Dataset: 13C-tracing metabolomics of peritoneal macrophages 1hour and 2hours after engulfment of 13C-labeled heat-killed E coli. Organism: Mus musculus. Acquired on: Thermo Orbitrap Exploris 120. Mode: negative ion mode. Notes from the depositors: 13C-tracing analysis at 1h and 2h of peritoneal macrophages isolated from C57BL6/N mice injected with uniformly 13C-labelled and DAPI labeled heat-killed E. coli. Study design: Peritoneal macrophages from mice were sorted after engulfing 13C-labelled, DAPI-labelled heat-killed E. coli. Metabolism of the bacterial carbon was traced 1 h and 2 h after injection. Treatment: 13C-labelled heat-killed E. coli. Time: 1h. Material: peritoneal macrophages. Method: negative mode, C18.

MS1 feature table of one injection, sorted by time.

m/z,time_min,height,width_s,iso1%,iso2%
460.959,0.62,5.0e5,2,-,-
177.971,0.62,4.7e5,1,-,-
446.943,0.62,4.7e5,2,-,-
378.956,0.62,4.7e5,3,-,-
528.946,0.62,4.5e5,3,-,-
610.950,0.62,4.1e5,2,-,-
364.940,0.62,4.0e5,3,-,-
223.997,0.62,3.6e5,1,-,-
306.001,0.62,3.4e5,1,-,-
624.965,0.62,3.2e5,2,-,-
514.951,0.62,3.1e5,3,-,-
610.970,0.62,2.6e5,2,-,-
200.955,0.62,2.5e5,3,-,-
432.928,0.62,2.4e5,4,-,-
692.953,0.62,2.4e5,2,-,-
428.059,0.62,2.2e5,2,-,-
596.955,0.62,2.1e5,3,-,-
648.947,0.62,2.1e5,4,-,-
616.026,0.62,1.8e5,2,-,-
700.940,0.62,1.7e5,2,-,-
668.909,0.62,1.5e5,2,-,-
600.921,0.62,1.5e5,2,-,-
744.966,0.62,1.4e5,4,-,-
840.984,0.62,1.3e5,2,-,-
390.983,0.62,1.3e5,2,-,-
865.029,0.62,1.2e5,2,-,-
500.977,0.62,1.1e5,2,-,-
525.006,0.62,1.0e5,1,-,-
634.994,0.62,8.2e5,2,21,-
306.981,0.62,7.7e5,3,-,-
649.010,0.62,5.7e5,2,28,-
212.065,0.62,5.5e5,1,-,-
130.062,0.62,5.1e5,1,-,-
620.978,0.62,5.0e5,3,-,-
432.948,0.62,4.8e5,3,-,-
662.963,0.62,4.1e5,3,-,-
198.050,0.62,4.0e5,1,-,-
716.997,0.62,3.6e5,3,-,-
514.931,0.62,3.2e5,3,-,-
783.026,0.62,2.9e5,3,-,-
236.065,0.62,2.8e5,2,-,-
129.006,0.62,2.6e5,8,-,-
388.004,0.62,2.5e5,1,-,-
293.012,0.62,2.4e5,3,-,-
797.042,0.62,2.3e5,2,-,-
373.988,0.62,2.3e5,1,-,-
688.965,0.62,2.2e5,5,-,-
448.940,0.62,2.2e5,2,-,-
462.956,0.62,2.1e5,2,-,-
291.985,0.62,2.0e5,2,-,-
298.932,0.62,1.8e5,3,-,-
582.939,0.62,1.8e5,1,-,-
380.953,0.62,1.7e5,3,-,-
282.937,0.62,1.6e5,4,-,-
544.941,0.62,1.5e5,2,-,-
798.999,0.62,1.4e5,2,-,-
586.905,0.62,1.4e5,2,-,-
427.986,0.62,1.4e5,5,-,-
582.980,0.62,1.4e5,2,-,-
294.068,0.62,1.2e5,1,-,-
255.110,0.62,1.1e5,1,-,-
119.035,0.62,1.0e5,3,-,-
418.912,0.62,9.2e4,2,-,-
456.972,0.63,7.8e5,3,11,-
538.975,0.63,7.3e5,2,-,-
196.059,0.63,6.3e5,1,-,-
182.043,0.63,5.0e5,1,-,-
143.021,0.63,4.6e5,8,-,-
731.013,0.63,3.5e5,2,-,-
596.934,0.63,3.0e5,2,-,-
360.065,0.63,2.6e5,1,-,-
145.098,0.63,2.5e5,8,-,-
296.953,0.63,2.1e5,3,-,-
278.062,0.63,1.9e5,1,-,-
706.968,0.63,1.7e5,2,-,-
325.045,0.63,1.4e5,1,-,-
686.924,0.63,1.4e5,3,-,-
662.102,0.63,1.2e5,1,-,-
716.914,0.63,1.0e5,2,-,-
203.104,0.63,7.7e5,2,-,-
83.025,0.63,3.1e5,4,-,-
68.014,0.63,1.9e5,2,-,-
678.937,0.63,1.7e5,3,-,-
271.091,0.63,1.7e5,2,-,-
389.988,0.63,1.5e5,6,-,-
582.918,0.63,1.1e5,4,-,-
664.983,0.63,8.4e4,1,-,-
78.959,0.64,4.8e5,3,-,-
500.915,0.64,1.2e5,2,-,-
664.960,0.64,1.0e5,2,-,-
222.098,0.64,3.3e5,1,-,-
214.016,0.64,1.7e5,1,-,-
124.002,0.64,1.2e5,3,-,-
285.107,0.65,5.3e5,2,-,-
174.030,0.65,4.5e5,1,-,-
348.065,0.65,4.1e5,3,-,-
259.130,0.65,4.0e5,1,-,-
71.014,0.65,3.5e5,2,-,-
233.030,0.65,2.3e5,2,-,-
245.114,0.65,1.7e5,1,-,-
